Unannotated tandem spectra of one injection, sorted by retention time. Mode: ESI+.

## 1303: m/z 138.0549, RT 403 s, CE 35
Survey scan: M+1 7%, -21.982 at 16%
strong, > 10 %	119.090, 100.963, 95.036, 111.108, 121.027, 92.022, 120.135, 94.091, 97.080, 95.913
weak, ≤ 10 %	102.142, 54.970, 78.045, 81.104

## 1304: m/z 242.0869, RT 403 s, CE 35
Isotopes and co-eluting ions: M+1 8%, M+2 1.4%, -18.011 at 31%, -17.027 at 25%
strong, > 10 %	223.980, 224.887, 188.959, 207.056

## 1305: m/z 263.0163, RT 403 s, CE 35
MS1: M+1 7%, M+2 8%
strong, > 10 %	244.951, 217.011, 199.020, 129.984, 228.073, 227.096, 171.085, 246.022, 216.201, 185.124
weak, ≤ 10 %	218.052, 209.217, 134.173, 203.183, 234.814, 88.070, 229.050, 116.038, 131.114, 121.135, 86.066, 211.150, 243.111, 186.793

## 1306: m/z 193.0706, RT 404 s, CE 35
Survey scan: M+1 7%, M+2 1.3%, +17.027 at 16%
strong, > 10 %	146.928, 156.964, 174.995
weak, ≤ 10 %	129.078, 139.048, 164.907, 95.069

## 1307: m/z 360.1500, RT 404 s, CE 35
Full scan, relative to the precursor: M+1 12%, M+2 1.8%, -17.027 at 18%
strong, > 10 %	324.981, 342.705, 324.363, 341.997
weak, ≤ 10 %	306.898, 289.047, 162.932, 180.123, 198.103, 341.170, 144.935, 127.085, 276.850, 181.027

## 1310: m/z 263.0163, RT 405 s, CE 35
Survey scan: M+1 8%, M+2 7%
strong, > 10 %	245.008, 216.950, 227.057, 228.100, 199.060, 130.065
weak, ≤ 10 %	148.163, 246.056, 185.134, 217.958, 209.069, 102.063, 171.220, 87.997, 219.002, 145.163, 134.129, 173.164

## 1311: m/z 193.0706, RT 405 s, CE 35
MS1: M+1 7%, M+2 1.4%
strong, > 10 %	146.973, 156.955, 175.046
weak, ≤ 10 %	129.136, 139.024, 95.100

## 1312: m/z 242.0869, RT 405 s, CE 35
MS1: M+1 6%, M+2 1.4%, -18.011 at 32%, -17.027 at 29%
strong, > 10 %	223.981, 224.883, 188.985, 206.948
weak, ≤ 10 %	206.220

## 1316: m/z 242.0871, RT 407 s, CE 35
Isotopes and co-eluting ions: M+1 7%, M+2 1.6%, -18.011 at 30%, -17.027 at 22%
strong, > 10 %	224.063, 224.906, 188.963, 207.037

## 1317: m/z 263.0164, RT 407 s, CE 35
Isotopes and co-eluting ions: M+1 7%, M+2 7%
strong, > 10 %	245.000, 217.098, 228.081, 227.046, 130.001, 148.077, 246.063
weak, ≤ 10 %	199.068, 209.940, 218.061, 171.093, 185.152, 102.106, 220.982, 172.133, 147.159, 243.047, 229.152

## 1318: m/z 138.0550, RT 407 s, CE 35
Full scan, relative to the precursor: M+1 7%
strong, > 10 %	119.902, 110.125, 92.902, 97.108, 122.100

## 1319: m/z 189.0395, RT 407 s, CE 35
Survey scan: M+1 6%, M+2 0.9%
strong, > 10 %	170.824, 143.020, 156.972, 115.051, 170.166, 88.999
weak, ≤ 10 %	159.070, 129.085, 128.075, 146.158, 85.098, 133.161, 127.043

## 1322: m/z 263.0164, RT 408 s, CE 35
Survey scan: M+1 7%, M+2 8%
strong, > 10 %	245.037, 217.017, 228.025, 227.028, 130.127, 148.022, 199.103
weak, ≤ 10 %	246.066, 218.185, 171.982, 185.118, 102.066, 88.104, 210.133, 171.202, 83.982

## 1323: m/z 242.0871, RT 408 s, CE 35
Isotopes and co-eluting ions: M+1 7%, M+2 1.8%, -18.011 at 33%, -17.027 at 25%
strong, > 10 %	224.093, 224.952, 188.989, 207.011
weak, ≤ 10 %	206.192

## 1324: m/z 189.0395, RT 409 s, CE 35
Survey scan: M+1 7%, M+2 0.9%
strong, > 10 %	170.860, 142.989, 156.972, 115.048, 89.085
weak, ≤ 10 %	158.949, 85.025, 129.020, 128.069, 146.086, 161.151, 133.011, 172.218

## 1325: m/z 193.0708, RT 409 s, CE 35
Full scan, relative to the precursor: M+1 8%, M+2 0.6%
strong, > 10 %	146.932, 156.969, 174.905
weak, ≤ 10 %	128.974, 139.087, 95.040

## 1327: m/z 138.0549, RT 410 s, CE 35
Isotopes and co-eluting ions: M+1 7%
strong, > 10 %	92.045, 94.008, 119.005, 94.998, 120.031
weak, ≤ 10 %	101.017, 111.147, 109.849, 96.979, 83.005, 122.904, 107.019

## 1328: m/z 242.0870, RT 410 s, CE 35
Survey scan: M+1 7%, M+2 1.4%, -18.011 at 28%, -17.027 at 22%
strong, > 10 %	224.045, 224.907, 188.962, 206.807
weak, ≤ 10 %	206.113

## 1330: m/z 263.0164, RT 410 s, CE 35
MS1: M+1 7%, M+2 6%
strong, > 10 %	245.117, 217.022, 227.976, 226.969, 130.091, 148.011, 199.070
weak, ≤ 10 %	246.189, 88.115, 172.126, 218.169, 210.090, 185.209, 134.077, 102.127, 200.100, 229.096, 182.008

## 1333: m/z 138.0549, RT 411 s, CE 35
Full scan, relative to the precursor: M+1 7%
strong, > 10 %	94.113, 95.130, 119.067, 100.958, 111.072, 118.105, 120.086
weak, ≤ 10 %	110.136, 72.070, 92.974, 96.019, 121.016

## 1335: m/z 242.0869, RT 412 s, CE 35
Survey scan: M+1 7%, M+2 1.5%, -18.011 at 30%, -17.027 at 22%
strong, > 10 %	224.004, 224.886, 188.974, 206.810
weak, ≤ 10 %	130.118

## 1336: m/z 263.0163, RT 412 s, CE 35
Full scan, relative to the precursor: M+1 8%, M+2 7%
strong, > 10 %	245.023, 217.007, 228.026, 227.092, 148.140, 130.108, 199.097
weak, ≤ 10 %	246.085, 172.059, 218.128, 102.039, 229.159, 243.122, 185.050, 88.030, 210.114, 170.986

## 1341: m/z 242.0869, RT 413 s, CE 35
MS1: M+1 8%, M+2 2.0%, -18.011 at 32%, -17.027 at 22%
strong, > 10 %	224.087, 224.950, 188.916, 206.936

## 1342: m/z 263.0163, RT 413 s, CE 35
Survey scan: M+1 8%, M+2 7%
strong, > 10 %	244.991, 217.026, 228.013, 226.975, 130.035, 147.970, 246.041, 198.982
weak, ≤ 10 %	185.155, 218.089, 220.793, 203.003, 172.104, 171.071, 84.067, 88.083, 209.917, 229.060, 134.031

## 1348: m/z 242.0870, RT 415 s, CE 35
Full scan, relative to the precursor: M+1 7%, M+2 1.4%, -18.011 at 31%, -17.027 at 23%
strong, > 10 %	223.994, 224.928, 188.980, 207.081

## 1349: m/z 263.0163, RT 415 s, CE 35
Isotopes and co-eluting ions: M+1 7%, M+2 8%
strong, > 10 %	245.005, 217.055, 228.127, 227.101, 148.131
weak, ≤ 10 %	199.051, 234.952, 130.065, 185.145, 170.873, 203.214, 88.034, 210.065, 172.116, 254.136, 245.986, 102.100

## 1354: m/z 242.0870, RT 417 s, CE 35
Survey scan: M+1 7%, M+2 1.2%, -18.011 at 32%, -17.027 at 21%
strong, > 10 %	224.032, 224.891, 188.965, 206.910
weak, ≤ 10 %	206.223

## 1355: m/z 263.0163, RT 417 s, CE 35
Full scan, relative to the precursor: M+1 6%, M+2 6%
strong, > 10 %	245.063, 217.138, 227.109, 228.114, 148.096
weak, ≤ 10 %	199.177, 130.073, 171.936, 185.057, 235.094, 203.104, 102.005, 134.137, 170.997, 209.915

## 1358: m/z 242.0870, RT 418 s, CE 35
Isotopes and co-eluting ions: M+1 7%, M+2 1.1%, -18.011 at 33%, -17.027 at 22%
strong, > 10 %	224.005, 224.872, 188.944, 207.043

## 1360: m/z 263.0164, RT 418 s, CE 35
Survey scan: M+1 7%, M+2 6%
strong, > 10 %	245.082, 217.028, 244.216, 228.109, 234.877, 221.111, 226.917, 243.295, 147.974, 216.129
weak, ≤ 10 %	130.105, 199.036, 202.846, 218.227, 135.122, 246.250, 116.126, 88.032, 254.316, 191.035, 171.216, 230.993, 189.177, 172.121, 210.056, 84.100, 203.776, 198.197

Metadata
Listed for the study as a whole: Jatropha curcas, blank sample
Mass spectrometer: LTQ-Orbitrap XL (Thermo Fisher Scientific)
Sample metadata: isolate: KDRI2022_SE15_JC0002; tissue: fruit; organism: Jatropha curcas; dev stage: stage 2
Title: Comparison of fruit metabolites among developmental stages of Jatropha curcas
